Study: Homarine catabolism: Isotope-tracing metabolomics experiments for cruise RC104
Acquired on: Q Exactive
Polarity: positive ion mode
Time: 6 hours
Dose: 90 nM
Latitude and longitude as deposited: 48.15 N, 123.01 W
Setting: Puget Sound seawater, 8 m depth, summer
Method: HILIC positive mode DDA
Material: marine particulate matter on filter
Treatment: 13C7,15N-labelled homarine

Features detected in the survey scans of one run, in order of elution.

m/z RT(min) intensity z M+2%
229.9496 23.21 1.3e4 - -
226.0212 23.21 1.3e4 - -
300.9651 23.21 1.2e4 - -
188.9232 23.21 1.1e4 - -
142.0477 23.21 1.1e4 - -
241.0097 23.21 1.1e4 - -
156.9452 23.21 1.0e4 - -
330.9749 23.21 9.4e3 - -
213.9389 23.21 8.5e3 - -
409.8800 23.21 7.6e3 - -
83.0860 23.21 7.2e3 - -
201.0388 23.24 2.1e4 - -
140.0667 23.24 1.6e4 - -
176.0253 23.24 1.4e4 - -
104.9081 23.24 1.3e4 - -
361.9188 23.24 1.2e4 - -
215.1453 23.24 1.0e4 - -
158.1538 23.24 8.7e3 - -
181.9941 23.24 7.9e3 - -
252.1438 23.24 6.4e3 - -
140.1261 23.24 6.3e3 - -
94.5459 23.26 5.4e4 - -
216.0953 23.26 3.7e4 - -
132.9658 23.26 3.3e4 - -
233.9802 23.26 2.3e4 - -
206.9338 23.26 1.7e4 - -
142.0037 23.26 1.5e4 - -
192.9538 23.26 9.0e3 - -
269.9736 23.26 7.8e3 - -
208.9669 23.26 7.8e3 - -
582.8279 23.26 7.8e3 - -
216.0051 23.26 7.2e3 - -
130.9328 23.29 5.0e4 - -
157.9793 23.29 3.3e4 - -
98.9950 23.29 3.0e4 - -
200.0420 23.29 2.0e4 - -
114.9554 23.29 1.8e4 - -
219.9706 23.29 1.7e4 - -
227.0179 23.29 1.5e4 - -
256.9754 23.29 1.3e4 - -
